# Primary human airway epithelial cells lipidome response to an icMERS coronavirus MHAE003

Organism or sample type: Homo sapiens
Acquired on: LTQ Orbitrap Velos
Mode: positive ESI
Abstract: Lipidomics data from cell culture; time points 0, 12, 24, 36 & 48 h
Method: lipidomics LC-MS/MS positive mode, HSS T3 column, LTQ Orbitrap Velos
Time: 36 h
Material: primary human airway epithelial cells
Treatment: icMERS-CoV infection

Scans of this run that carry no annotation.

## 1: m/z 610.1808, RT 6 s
Mz 149.0446 Int 142
Mz 167.0551 Int 51
Mz 221.0837 Int 244
Mz 239.0944 Int 162
Mz 281.0506 Int 129
Mz 285.0092 Int 303
Mz 299.0612 Int 215
Mz 344.9765 Int 41
Mz 355.0693 Int 1000
Mz 400.9839 Int 102
Mz 415.0359 Int 108
Mz 418.9938 Int 93

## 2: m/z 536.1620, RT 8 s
Mz 149.0447 Int 476
Mz 167.0552 Int 178
Mz 221.0840 Int 105
Mz 223.0631 Int 106
Mz 239.0944 Int 61
Mz 281.0508 Int 542
Mz 299.0614 Int 1000
Mz 341.0170 Int 72
Mz 344.9759 Int 198
Mz 359.0284 Int 155
Mz 415.0359 Int 428

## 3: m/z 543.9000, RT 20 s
Mz 243.1531 Int 74
Mz 305.2110 Int 82
Mz 325.2067 Int 80
Mz 404.0676 Int 127
Mz 410.4482 Int 75
Mz 423.2369 Int 108
Mz 435.4532 Int 163
Mz 439.9626 Int 133
Mz 453.9512 Int 120
Mz 459.1707 Int 76
Mz 462.5143 Int 76
Mz 463.4615 Int 281
Mz 480.7368 Int 257
Mz 481.4636 Int 420
Mz 482.3232 Int 121
Mz 483.3256 Int 207
Mz 484.1606 Int 191
Mz 486.3882 Int 235
Mz 487.4816 Int 182
Mz 495.8773 Int 66
Mz 498.5856 Int 230
Mz 499.4716 Int 280
Mz 500.1553 Int 188
Mz 508.2551 Int 146
Mz 509.4528 Int 68
Mz 525.6459 Int 256
Mz 526.4333 Int 1000
Mz 527.3345 Int 420

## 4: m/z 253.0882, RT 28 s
Mz 139.1770 Int 96
Mz 153.1672 Int 129
Mz 154.1716 Int 79
Mz 175.2064 Int 41
Mz 181.1835 Int 299
Mz 181.9883 Int 59
Mz 189.2242 Int 42
Mz 193.0420 Int 78
Mz 195.1115 Int 198
Mz 196.2409 Int 347
Mz 197.1193 Int 52
Mz 207.2534 Int 113
Mz 208.8863 Int 52
Mz 211.2020 Int 93
Mz 217.2763 Int 136
Mz 235.2460 Int 1000
Mz 236.2932 Int 307

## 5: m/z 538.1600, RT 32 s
Mz 149.0446 Int 684
Mz 150.0436 Int 80
Mz 151.0416 Int 177
Mz 167.0554 Int 242
Mz 169.0515 Int 55
Mz 221.0846 Int 123
Mz 223.0649 Int 93
Mz 225.0565 Int 49
Mz 281.0508 Int 427
Mz 282.0511 Int 190
Mz 283.0480 Int 454
Mz 299.0613 Int 806
Mz 300.0627 Int 380
Mz 301.0586 Int 1000
Mz 343.0159 Int 92
Mz 344.9751 Int 102
Mz 345.9757 Int 96
Mz 346.9730 Int 208
Mz 359.0294 Int 70
Mz 360.0301 Int 54
Mz 361.0251 Int 209
Mz 415.0355 Int 85
Mz 416.0369 Int 91
Mz 417.0344 Int 768
Mz 505.0989 Int 43

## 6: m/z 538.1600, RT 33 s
Mz 281.1486 Int 80
Mz 282.1708 Int 43
Mz 283.1643 Int 121
Mz 505.2445 Int 353
Mz 520.4045 Int 110
Mz 521.3026 Int 1000

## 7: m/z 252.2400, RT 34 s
Mz 98.0725 Int 43
Mz 138.1697 Int 851
Mz 139.1670 Int 43
Mz 153.1923 Int 1000
Mz 154.0791 Int 74
Mz 176.2136 Int 42
Mz 225.1708 Int 58
Mz 234.2509 Int 332
Mz 235.2781 Int 46

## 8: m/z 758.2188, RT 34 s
Mz 149.0445 Int 669
Mz 167.0551 Int 209
Mz 184.0730 Int 174
Mz 221.0840 Int 372
Mz 225.0426 Int 356
Mz 239.0942 Int 223
Mz 281.0509 Int 623
Mz 285.0096 Int 111
Mz 299.0611 Int 1000
Mz 341.0180 Int 363
Mz 344.9752 Int 177
Mz 355.0689 Int 421
Mz 359.0281 Int 725
Mz 415.0347 Int 526
Mz 429.0866 Int 152
Mz 454.5402 Int 43
Mz 569.6182 Int 41

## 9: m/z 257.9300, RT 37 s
Mz 98.9755 Int 145
Mz 121.1334 Int 80
Mz 134.1381 Int 96
Mz 172.9543 Int 79
Mz 178.0731 Int 94
Mz 179.9983 Int 88
Mz 254.2860 Int 110
Mz 257.9316 Int 1000

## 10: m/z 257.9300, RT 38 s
Mz 111.9664 Int 241
Mz 129.0619 Int 128
Mz 138.1301 Int 101
Mz 142.0756 Int 54
Mz 156.0925 Int 251
Mz 157.9336 Int 54
Mz 172.1914 Int 87
Mz 180.2055 Int 63
Mz 181.2112 Int 118
Mz 186.1092 Int 87
Mz 194.1574 Int 195
Mz 197.1999 Int 205
Mz 198.2330 Int 608
Mz 199.1117 Int 63
Mz 213.2580 Int 266
Mz 216.1954 Int 286
Mz 217.1954 Int 538
Mz 218.1023 Int 111
Mz 220.2072 Int 169
Mz 221.2283 Int 624
Mz 222.2047 Int 56
Mz 227.9510 Int 112
Mz 239.2894 Int 1000
Mz 242.0605 Int 159
Mz 247.0591 Int 75
Mz 252.3084 Int 54

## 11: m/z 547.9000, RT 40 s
Mz 281.3481 Int 111
Mz 346.3026 Int 102
Mz 382.9997 Int 97
Mz 385.7784 Int 98
Mz 390.4374 Int 135
Mz 427.4179 Int 85
Mz 437.3676 Int 92
Mz 448.5187 Int 86
Mz 450.2588 Int 312
Mz 451.4115 Int 163
Mz 457.3020 Int 148
Mz 459.2433 Int 115
Mz 466.8576 Int 113
Mz 467.5540 Int 190
Mz 476.2573 Int 133
Mz 484.2926 Int 97
Mz 485.5460 Int 419
Mz 487.7448 Int 732
Mz 488.5543 Int 137
Mz 503.4501 Int 364
Mz 504.4046 Int 246
Mz 505.0204 Int 125
Mz 512.4726 Int 315
Mz 529.5444 Int 858
Mz 530.2798 Int 1000
Mz 530.9826 Int 320
Mz 531.6628 Int 175
Mz 539.8173 Int 151

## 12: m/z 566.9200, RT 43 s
Mz 180.9659 Int 107
Mz 268.2567 Int 90
Mz 285.3001 Int 100
Mz 297.3381 Int 88
Mz 391.0403 Int 107
Mz 421.0555 Int 100
Mz 433.3394 Int 84
Mz 462.9398 Int 126
Mz 466.1926 Int 106
Mz 469.4596 Int 141
Mz 481.9491 Int 95
Mz 493.4703 Int 113
Mz 503.8171 Int 275
Mz 504.4913 Int 177
Mz 507.2199 Int 398
Mz 509.3102 Int 139
Mz 511.2728 Int 325
Mz 519.2431 Int 87
Mz 521.1004 Int 230
Mz 522.4363 Int 361
Mz 523.2299 Int 299
Mz 526.1205 Int 606
Mz 527.0430 Int 84
Mz 531.5007 Int 143
Mz 538.8456 Int 99
Mz 548.8092 Int 1000
Mz 549.6178 Int 577
Mz 558.2675 Int 141

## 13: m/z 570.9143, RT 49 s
Mz 137.9184 Int 171
Mz 141.1683 Int 153
Mz 196.9001 Int 396
Mz 317.3655 Int 188
Mz 340.1701 Int 201
Mz 383.4464 Int 180
Mz 425.0731 Int 336
Mz 439.2884 Int 389
Mz 441.1427 Int 146
Mz 455.4336 Int 166
Mz 456.5559 Int 145
Mz 473.4547 Int 466
Mz 483.8139 Int 310
Mz 489.4288 Int 224
Mz 490.5251 Int 276
Mz 500.7630 Int 198
Mz 507.5345 Int 463
Mz 508.7002 Int 431
Mz 510.5885 Int 162
Mz 511.2365 Int 534
Mz 525.3219 Int 895
Mz 526.3619 Int 444
Mz 527.3221 Int 761
Mz 530.1361 Int 726
Mz 553.2371 Int 1000
Mz 554.4075 Int 735
Mz 562.1483 Int 164
Mz 563.3616 Int 197

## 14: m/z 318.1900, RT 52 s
Mz 79.8897 Int 44
Mz 130.9282 Int 48
Mz 139.0061 Int 47
Mz 141.1740 Int 133
Mz 169.2093 Int 48
Mz 171.1697 Int 100
Mz 195.2384 Int 85
Mz 201.2047 Int 64
Mz 203.0676 Int 61
Mz 221.0665 Int 48
Mz 237.0817 Int 179
Mz 241.9279 Int 93
Mz 243.2998 Int 132
Mz 248.9903 Int 52
Mz 255.2834 Int 352
Mz 258.2113 Int 156
Mz 259.2598 Int 177
Mz 261.2770 Int 112
Mz 274.2477 Int 80
Mz 277.0123 Int 186
Mz 300.2166 Int 356
Mz 301.2154 Int 1000
Mz 313.7721 Int 74
Mz 315.2917 Int 90

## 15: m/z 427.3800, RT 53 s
Mz 111.0859 Int 77
Mz 129.1072 Int 165
Mz 185.2088 Int 143
Mz 269.2606 Int 1000
Mz 297.3163 Int 117
Mz 315.3563 Int 293
Mz 382.7575 Int 73
Mz 399.0320 Int 46
Mz 409.2471 Int 159
Mz 410.2966 Int 98

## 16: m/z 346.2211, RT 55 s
Mz 108.1042 Int 120
Mz 157.1653 Int 232
Mz 183.0972 Int 67
Mz 185.1871 Int 185
Mz 216.1324 Int 121
Mz 224.2098 Int 80
Mz 249.8721 Int 88
Mz 253.2252 Int 123
Mz 255.3194 Int 64
Mz 257.2655 Int 191
Mz 269.3288 Int 85
Mz 275.1756 Int 89
Mz 282.7138 Int 62
Mz 284.1646 Int 178
Mz 285.1088 Int 93
Mz 286.1469 Int 187
Mz 287.0436 Int 143
Mz 287.9546 Int 93
Mz 289.0117 Int 100
Mz 300.6770 Int 90
Mz 301.3397 Int 1000
Mz 303.1370 Int 95
Mz 305.1314 Int 167
Mz 312.1758 Int 86
Mz 316.8281 Int 73
Mz 318.3599 Int 96
Mz 328.3134 Int 680
Mz 329.3874 Int 956

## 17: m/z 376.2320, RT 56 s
Mz 98.9644 Int 46
Mz 123.8679 Int 52
Mz 169.0557 Int 164
Mz 190.0186 Int 93
Mz 203.2518 Int 130
Mz 213.1968 Int 44
Mz 241.2114 Int 47
Mz 247.1794 Int 61
Mz 249.7677 Int 52
Mz 278.2201 Int 49
Mz 279.7728 Int 71
Mz 296.1328 Int 55
Mz 297.9905 Int 76
Mz 305.1188 Int 79
Mz 312.7516 Int 165
Mz 314.2453 Int 47
Mz 317.1649 Int 262
Mz 321.2654 Int 53
Mz 331.4047 Int 1000
Mz 332.3055 Int 171
Mz 333.0901 Int 62
Mz 335.6891 Int 54
Mz 340.3791 Int 103
Mz 341.2899 Int 505
Mz 342.2423 Int 78
Mz 343.1124 Int 45
Mz 359.3374 Int 637
Mz 360.1832 Int 81

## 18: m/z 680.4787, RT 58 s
Mz 143.1352 Int 143
Mz 317.2746 Int 131
Mz 444.1999 Int 145
Mz 495.6578 Int 217
Mz 501.3145 Int 115
Mz 523.1542 Int 144
Mz 568.4890 Int 146
Mz 570.8506 Int 252
Mz 582.4501 Int 139
Mz 583.1313 Int 302
Mz 596.1833 Int 146
Mz 608.6231 Int 143
Mz 617.2748 Int 150
Mz 619.4951 Int 243
Mz 620.1999 Int 338
Mz 621.1434 Int 117
Mz 622.1281 Int 193
Mz 623.9512 Int 117
Mz 624.5579 Int 204
Mz 635.6309 Int 489
Mz 636.6877 Int 317
Mz 637.7059 Int 171
Mz 639.2021 Int 217
Mz 640.0304 Int 126
Mz 651.0780 Int 172
Mz 661.9569 Int 340
Mz 662.9647 Int 1000
Mz 663.9018 Int 365

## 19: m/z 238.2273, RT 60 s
Mz 124.1174 Int 389
Mz 138.1674 Int 293
Mz 166.2090 Int 1000
Mz 167.0035 Int 65
Mz 178.2124 Int 56
Mz 192.1166 Int 44
Mz 193.1436 Int 55
Mz 197.1688 Int 492
Mz 198.1885 Int 65
Mz 210.2597 Int 53

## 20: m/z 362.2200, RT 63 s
Mz 153.1169 Int 70
Mz 205.1373 Int 77
Mz 232.2040 Int 704
Mz 263.1596 Int 102
Mz 271.1884 Int 71
Mz 273.1770 Int 85
Mz 276.2957 Int 66
Mz 281.1699 Int 238
Mz 283.2391 Int 81
Mz 287.0652 Int 79
Mz 288.2204 Int 175
Mz 290.2215 Int 77
Mz 291.2761 Int 130
Mz 299.1894 Int 1000
Mz 302.1917 Int 173
Mz 303.0061 Int 179
Mz 304.1673 Int 141
Mz 309.2802 Int 125
Mz 317.2462 Int 734
Mz 318.1162 Int 245
Mz 320.8968 Int 294
Mz 326.2186 Int 101
Mz 327.2845 Int 256
Mz 334.1538 Int 106
Mz 344.0126 Int 596
Mz 345.0185 Int 385
Mz 345.7962 Int 147
Mz 354.4398 Int 108

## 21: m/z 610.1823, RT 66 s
Mz 149.0446 Int 170
Mz 167.0551 Int 55
Mz 221.0838 Int 249
Mz 239.0943 Int 158
Mz 281.0507 Int 103
Mz 285.0092 Int 293
Mz 299.0612 Int 203
Mz 344.9757 Int 47
Mz 355.0693 Int 1000
Mz 400.9841 Int 94
Mz 415.0355 Int 85
Mz 418.9947 Int 78

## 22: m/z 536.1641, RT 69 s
Mz 149.0447 Int 485
Mz 167.0553 Int 183
Mz 221.0838 Int 96
Mz 223.0633 Int 92
Mz 225.0430 Int 40
Mz 239.0944 Int 68
Mz 281.0508 Int 530
Mz 299.0615 Int 1000
Mz 341.0174 Int 65
Mz 344.9759 Int 213
Mz 359.0283 Int 151
Mz 415.0361 Int 420

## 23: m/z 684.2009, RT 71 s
Mz 149.0446 Int 394
Mz 167.0552 Int 147
Mz 221.0837 Int 331
Mz 223.0636 Int 51
Mz 225.0423 Int 369
Mz 239.0949 Int 198
Mz 281.0514 Int 136
Mz 285.0095 Int 331
Mz 299.0613 Int 174
Mz 324.9866 Int 65
Mz 341.0173 Int 410
Mz 355.0693 Int 282
Mz 359.0281 Int 1000
Mz 400.9835 Int 75
Mz 418.9940 Int 77
Mz 429.0887 Int 49

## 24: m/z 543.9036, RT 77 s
Mz 261.2160 Int 125
Mz 300.3413 Int 83
Mz 402.3159 Int 149
Mz 405.2993 Int 125
Mz 420.1386 Int 78
Mz 428.2464 Int 234
Mz 430.3940 Int 93
Mz 435.3449 Int 79
Mz 446.3552 Int 102
Mz 451.3710 Int 100
Mz 454.4940 Int 84
Mz 459.3083 Int 99
Mz 463.5613 Int 107
Mz 470.1187 Int 122
Mz 481.4630 Int 321
Mz 484.2350 Int 391
Mz 487.4839 Int 117
Mz 488.3028 Int 125
Mz 499.2723 Int 610
Mz 500.2238 Int 216
Mz 502.3441 Int 116
Mz 509.3650 Int 181
Mz 514.3071 Int 98
Mz 516.4774 Int 115
Mz 523.3271 Int 74
Mz 525.3199 Int 349
Mz 526.1961 Int 1000
Mz 527.2126 Int 391

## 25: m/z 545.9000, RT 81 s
Mz 209.2568 Int 92
Mz 237.1037 Int 103
Mz 265.2796 Int 81
Mz 321.3379 Int 154
Mz 406.2195 Int 92
Mz 425.1385 Int 225
Mz 440.5294 Int 118
Mz 441.5268 Int 110
Mz 447.4330 Int 183
Mz 454.0031 Int 181
Mz 457.7319 Int 115
Mz 459.9651 Int 117
Mz 464.2846 Int 112
Mz 465.4511 Int 93
Mz 466.2400 Int 117
Mz 482.7815 Int 219
Mz 483.5060 Int 166
Mz 486.1143 Int 241
Mz 488.0555 Int 75
Mz 500.4630 Int 122
Mz 501.1952 Int 330
Mz 515.8780 Int 108
Mz 517.1496 Int 79
Mz 527.5218 Int 441
Mz 528.3339 Int 1000
Mz 534.6599 Int 85
Mz 536.7972 Int 77
Mz 538.3896 Int 131

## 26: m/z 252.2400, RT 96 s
Mz 140.1763 Int 144
Mz 153.1427 Int 241
Mz 180.2304 Int 1000
Mz 234.1859 Int 80

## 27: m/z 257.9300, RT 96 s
Mz 101.0884 Int 70
Mz 154.1744 Int 78
Mz 162.1805 Int 76
Mz 257.9325 Int 1000

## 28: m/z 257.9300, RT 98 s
Mz 126.9372 Int 67
Mz 156.1380 Int 65
Mz 159.1065 Int 67
Mz 168.1793 Int 68
Mz 173.1738 Int 145
Mz 176.1797 Int 57
Mz 197.1555 Int 125
Mz 198.1595 Int 496
Mz 207.0818 Int 54
Mz 210.2241 Int 58
Mz 213.1552 Int 163
Mz 216.7826 Int 411
Mz 227.2696 Int 136
Mz 235.0468 Int 85
Mz 240.2421 Int 458
Mz 241.2275 Int 1000
Mz 241.8849 Int 67

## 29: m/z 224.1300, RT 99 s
Mz 87.1171 Int 63
Mz 90.0951 Int 43
Mz 113.0534 Int 177
Mz 127.8443 Int 59
Mz 152.1830 Int 1000
Mz 163.1344 Int 80
Mz 168.1701 Int 102
Mz 177.9606 Int 297
Mz 181.2275 Int 119
Mz 182.1810 Int 264
Mz 183.1403 Int 181
Mz 193.1982 Int 47
Mz 207.1389 Int 410
Mz 217.8661 Int 64

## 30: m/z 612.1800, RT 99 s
Mz 149.0446 Int 224
Mz 151.0414 Int 46
Mz 167.0551 Int 85
Mz 221.0839 Int 299
Mz 222.0840 Int 58
Mz 223.0799 Int 101
Mz 239.0946 Int 174
Mz 240.0945 Int 48
Mz 241.0909 Int 62
Mz 281.0501 Int 111
Mz 282.0498 Int 58
Mz 283.0483 Int 76
Mz 285.0094 Int 264
Mz 286.0093 Int 106
Mz 287.0066 Int 186
Mz 299.0613 Int 207
Mz 300.0637 Int 65
Mz 301.0583 Int 175
Mz 346.9746 Int 58
Mz 355.0694 Int 654
Mz 356.0698 Int 414
Mz 357.0673 Int 1000
Mz 402.9829 Int 128
Mz 417.0342 Int 136
Mz 420.9926 Int 96

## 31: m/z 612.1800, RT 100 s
Mz 281.2372 Int 47
Mz 355.2239 Int 624
Mz 356.1962 Int 375
Mz 357.2229 Int 1000
Mz 373.2883 Int 52
Mz 579.3208 Int 76
Mz 593.9753 Int 41
Mz 595.2625 Int 68

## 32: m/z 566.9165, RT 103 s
Mz 187.0363 Int 104
Mz 312.9279 Int 96
Mz 393.2653 Int 105
Mz 397.3342 Int 135
Mz 419.1771 Int 98
Mz 449.3914 Int 153
Mz 450.2171 Int 109
Mz 462.2581 Int 182
Mz 467.4660 Int 144
Mz 468.7998 Int 104
Mz 477.1195 Int 130
Mz 485.4608 Int 184
Mz 503.3979 Int 143
Mz 506.6766 Int 269
Mz 507.3403 Int 458
Mz 508.0613 Int 280
Mz 511.5266 Int 222
Mz 521.3985 Int 98
Mz 522.4444 Int 159
Mz 523.4952 Int 272
Mz 526.2055 Int 1000
Mz 527.3666 Int 98
Mz 531.8313 Int 153
Mz 538.4990 Int 105
Mz 548.7619 Int 716
Mz 549.5753 Int 480
Mz 550.6523 Int 107
Mz 552.3137 Int 141

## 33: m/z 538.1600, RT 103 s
Mz 149.0448 Int 637
Mz 150.0435 Int 68
Mz 151.0416 Int 191
Mz 167.0551 Int 242
Mz 221.0840 Int 118
Mz 223.0656 Int 119
Mz 225.0573 Int 70
Mz 241.0929 Int 61
Mz 281.0506 Int 440
Mz 282.0517 Int 200
Mz 283.0481 Int 485
Mz 299.0610 Int 890
Mz 300.0612 Int 389
Mz 301.0584 Int 1000
Mz 343.0150 Int 66
Mz 344.9756 Int 56
Mz 346.9743 Int 189
Mz 359.0258 Int 54
Mz 360.0259 Int 63
Mz 361.0250 Int 220
Mz 415.0352 Int 116
Mz 416.0361 Int 153
Mz 417.0341 Int 905
Mz 505.1052 Int 179

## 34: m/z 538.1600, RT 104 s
Mz 281.1524 Int 58
Mz 283.1397 Int 117
Mz 505.1788 Int 397
Mz 521.1766 Int 1000

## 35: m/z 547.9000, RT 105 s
Mz 165.1909 Int 191
Mz 223.2077 Int 274
Mz 299.2890 Int 298
Mz 385.3848 Int 174
Mz 416.4782 Int 251
Mz 433.3481 Int 202
Mz 439.5273 Int 237
Mz 449.3868 Int 376
Mz 460.3051 Int 312
Mz 463.3637 Int 174
Mz 467.3872 Int 312
Mz 469.4026 Int 491
Mz 471.4590 Int 188
Mz 473.4326 Int 247
Mz 484.4683 Int 637
Mz 485.3775 Int 641
Mz 488.3552 Int 300
Mz 489.3605 Int 422
Mz 493.4347 Int 168
Mz 501.7177 Int 208
Mz 503.3344 Int 790
Mz 504.2477 Int 273
Mz 511.7385 Int 251
Mz 513.4625 Int 268
Mz 529.3876 Int 1000
Mz 530.2343 Int 846
Mz 531.1401 Int 381
Mz 539.8961 Int 237

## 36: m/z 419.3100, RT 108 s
Mz 142.1716 Int 71
Mz 149.1953 Int 234
Mz 163.9041 Int 51
Mz 167.9104 Int 58
Mz 189.8505 Int 68
Mz 275.2941 Int 755
Mz 293.3537 Int 195
Mz 299.2201 Int 124
Mz 315.1575 Int 47
Mz 323.0824 Int 69
Mz 325.8300 Int 52
Mz 331.3058 Int 118
Mz 351.2819 Int 62
Mz 359.2310 Int 372
Mz 359.9245 Int 134
Mz 361.1595 Int 68
Mz 363.4121 Int 83
Mz 374.4477 Int 145
Mz 375.3464 Int 120
Mz 376.2631 Int 109
Mz 377.1580 Int 144
Mz 378.1539 Int 186
Mz 383.2566 Int 65
Mz 384.2574 Int 41
Mz 388.9984 Int 42
Mz 391.8091 Int 70
Mz 401.3523 Int 1000
Mz 402.2694 Int 89

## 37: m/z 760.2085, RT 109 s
Mz 184.1149 Int 92
Mz 267.1286 Int 49
Mz 281.0823 Int 640
Mz 282.0809 Int 472
Mz 283.1425 Int 275
Mz 301.3522 Int 70
Mz 343.0594 Int 47
Mz 355.4250 Int 50
Mz 356.1908 Int 50
Mz 357.1614 Int 75
Mz 359.0990 Int 49
Mz 415.0381 Int 64
Mz 429.2632 Int 245
Mz 430.1830 Int 314
Mz 431.1922 Int 448
Mz 447.2049 Int 54
Mz 467.5081 Int 44
Mz 503.2442 Int 344
Mz 504.2263 Int 292
Mz 505.2163 Int 1000
Mz 575.6199 Int 138
Mz 606.7051 Int 47
Mz 655.8608 Int 58
Mz 674.9657 Int 44
Mz 716.1252 Int 70
Mz 742.0420 Int 160
Mz 743.1509 Int 153

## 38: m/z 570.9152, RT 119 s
Mz 331.2037 Int 123
Mz 401.3591 Int 131
Mz 413.2539 Int 107
Mz 431.2216 Int 82
Mz 433.7355 Int 98
Mz 438.3073 Int 143
Mz 442.6844 Int 106
Mz 473.1948 Int 197
Mz 479.5274 Int 163
Mz 481.8613 Int 125
Mz 488.4236 Int 191
Mz 489.8012 Int 119
Mz 493.1485 Int 111
Mz 507.8298 Int 117
Mz 509.9494 Int 237
Mz 511.3402 Int 405
Mz 512.5489 Int 205
Mz 517.5195 Int 129
Mz 526.2432 Int 500
Mz 527.3781 Int 173
Mz 530.1563 Int 435
Mz 534.9534 Int 220
Mz 539.1553 Int 150
Mz 543.8610 Int 168
Mz 552.3306 Int 352
Mz 553.3013 Int 1000
Mz 554.3739 Int 698
Mz 562.1831 Int 86

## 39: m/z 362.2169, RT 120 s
Mz 149.0838 Int 151
Mz 247.0902 Int 1000
Mz 265.1390 Int 194
Mz 289.2880 Int 42
Mz 303.1515 Int 58
Mz 305.1244 Int 60
Mz 327.0997 Int 45
Mz 328.3311 Int 62
Mz 345.1182 Int 297
Mz 346.2822 Int 123

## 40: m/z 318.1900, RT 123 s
Mz 60.0263 Int 244
Mz 101.8541 Int 118
Mz 140.8892 Int 150
Mz 176.2066 Int 103
Mz 185.1115 Int 84
Mz 209.1293 Int 85
Mz 213.8880 Int 228
Mz 215.1862 Int 234
Mz 218.2260 Int 305
Mz 232.1778 Int 235
Mz 255.2759 Int 539
Mz 258.3152 Int 480
Mz 273.2650 Int 1000
Mz 275.1921 Int 128
Mz 276.3161 Int 258
Mz 281.0760 Int 154
Mz 292.1927 Int 135
Mz 299.7327 Int 203
Mz 303.7823 Int 183

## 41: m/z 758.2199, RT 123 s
Mz 121.0866 Int 46
Mz 149.0445 Int 779
Mz 165.8333 Int 46
Mz 167.0548 Int 310
Mz 184.0744 Int 108
Mz 186.9119 Int 47
Mz 221.0838 Int 440
Mz 225.0426 Int 463
Mz 239.0938 Int 210
Mz 281.0507 Int 581
Mz 285.0099 Int 238
Mz 299.0613 Int 1000
Mz 341.0161 Int 298
Mz 344.9756 Int 434
Mz 355.0688 Int 246
Mz 359.0283 Int 755
Mz 367.0684 Int 46
Mz 415.0351 Int 226
Mz 641.1224 Int 40
Mz 727.5248 Int 42

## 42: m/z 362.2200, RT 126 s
Mz 115.0962 Int 102
Mz 123.0338 Int 71
Mz 149.8707 Int 95
Mz 215.1365 Int 64
Mz 219.2110 Int 61
Mz 221.1737 Int 129
Mz 232.2506 Int 674
Mz 240.9641 Int 79
Mz 257.2776 Int 193
Mz 270.7683 Int 78
Mz 272.9614 Int 75
Mz 274.8380 Int 69
Mz 281.3354 Int 122
Mz 283.3361 Int 77
Mz 288.2762 Int 74
Mz 299.2992 Int 507
Mz 303.1074 Int 301
Mz 303.9220 Int 118
Mz 317.2397 Int 444
Mz 318.0700 Int 254
Mz 319.1216 Int 101
Mz 320.1128 Int 176
Mz 321.0661 Int 125
Mz 332.1828 Int 84
Mz 335.1708 Int 75
Mz 344.2266 Int 705
Mz 345.3243 Int 1000
Mz 346.1144 Int 52

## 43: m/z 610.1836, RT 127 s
Mz 149.0445 Int 147
Mz 167.0550 Int 59
Mz 221.0837 Int 227
Mz 239.0943 Int 158
Mz 281.0507 Int 125
Mz 285.0092 Int 310
Mz 299.0612 Int 224
Mz 344.9756 Int 47
Mz 355.0692 Int 1000
Mz 400.9843 Int 94
Mz 415.0357 Int 108
Mz 418.9945 Int 85

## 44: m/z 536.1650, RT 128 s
Mz 149.0446 Int 481
Mz 167.0551 Int 176
Mz 221.0837 Int 108
Mz 223.0630 Int 94
Mz 225.0424 Int 40
Mz 239.0941 Int 62
Mz 281.0507 Int 587
Mz 299.0613 Int 1000
Mz 341.0168 Int 65
Mz 344.9757 Int 214
Mz 359.0281 Int 155
Mz 415.0359 Int 421

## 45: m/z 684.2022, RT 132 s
Mz 149.0446 Int 422
Mz 167.0550 Int 144
Mz 221.0837 Int 352
Mz 223.0629 Int 47
Mz 225.0424 Int 352
Mz 239.0942 Int 201
Mz 281.0511 Int 122
Mz 285.0090 Int 337
Mz 299.0612 Int 233
Mz 324.9849 Int 45
Mz 341.0172 Int 395
Mz 355.0695 Int 251
Mz 359.0280 Int 1000
Mz 400.9846 Int 107
Mz 418.9926 Int 75
Mz 429.0864 Int 49

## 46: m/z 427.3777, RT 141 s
Mz 185.2122 Int 189
Mz 203.1674 Int 47
Mz 269.3027 Int 1000
Mz 270.3190 Int 89
Mz 297.3624 Int 97
Mz 298.2224 Int 51
Mz 315.3322 Int 317
Mz 367.3323 Int 41
Mz 369.6792 Int 47
Mz 383.4348 Int 41
Mz 409.2987 Int 111
Mz 410.4380 Int 114

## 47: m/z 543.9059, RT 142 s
Mz 213.1765 Int 91
Mz 267.2847 Int 127
Mz 274.3449 Int 102
Mz 283.2667 Int 101
Mz 399.4348 Int 143
Mz 404.2408 Int 83
Mz 404.9471 Int 212
Mz 428.5263 Int 141
Mz 435.2765 Int 99
Mz 455.3674 Int 153
Mz 459.0972 Int 104
Mz 473.2532 Int 106
Mz 480.3882 Int 109
Mz 481.4576 Int 524
Mz 482.3246 Int 178
Mz 483.1830 Int 113
Mz 484.3801 Int 290
Mz 486.2171 Int 86
Mz 487.7158 Int 80
Mz 489.4699 Int 102
Mz 498.5941 Int 260
Mz 500.3827 Int 209
Mz 514.3110 Int 191
Mz 516.3633 Int 130
Mz 525.5312 Int 289
Mz 526.3391 Int 1000
Mz 527.4263 Int 680
Mz 534.6965 Int 102

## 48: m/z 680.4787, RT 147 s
Mz 281.3081 Int 122
Mz 290.2949 Int 168
Mz 292.7855 Int 104
Mz 298.1503 Int 134
Mz 405.4885 Int 114
Mz 407.0727 Int 132
Mz 414.1262 Int 169
Mz 487.2559 Int 113
Mz 495.5903 Int 365
Mz 505.2034 Int 222
Mz 515.5862 Int 122
Mz 539.3623 Int 184
Mz 544.1719 Int 107
Mz 568.0989 Int 200
Mz 582.0259 Int 295
Mz 583.3286 Int 164
Mz 593.4503 Int 306
Mz 607.5950 Int 123
Mz 617.6583 Int 621
Mz 619.8176 Int 321
Mz 620.7200 Int 325
Mz 624.6040 Int 484
Mz 636.2303 Int 172
Mz 645.2017 Int 577
Mz 656.6069 Int 100
Mz 662.6952 Int 1000
Mz 663.5793 Int 359
Mz 671.7109 Int 133

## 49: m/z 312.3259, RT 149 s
Mz 111.8528 Int 84
Mz 172.2076 Int 58
Mz 221.0888 Int 279
Mz 224.1018 Int 117
Mz 241.2973 Int 54
Mz 254.2078 Int 177
Mz 255.8024 Int 121
Mz 265.3107 Int 65
Mz 267.1904 Int 1000
Mz 267.7932 Int 212
Mz 269.7802 Int 189
Mz 304.8723 Int 43

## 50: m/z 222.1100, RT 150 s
Mz 118.0234 Int 40
Mz 131.1204 Int 101
Mz 160.1389 Int 93
Mz 162.0794 Int 96
Mz 165.1834 Int 162
Mz 178.2083 Int 1000
Mz 179.2323 Int 112
Mz 180.0886 Int 119
Mz 181.1439 Int 175
Mz 185.8132 Int 103
Mz 193.1551 Int 58
Mz 195.0919 Int 157
Mz 200.9178 Int 106
Mz 204.2551 Int 562
Mz 205.1358 Int 307
Mz 213.8104 Int 91

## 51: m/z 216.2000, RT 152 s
Mz 136.9317 Int 60
Mz 154.9417 Int 78
Mz 198.0734 Int 48
Mz 198.1849 Int 1000
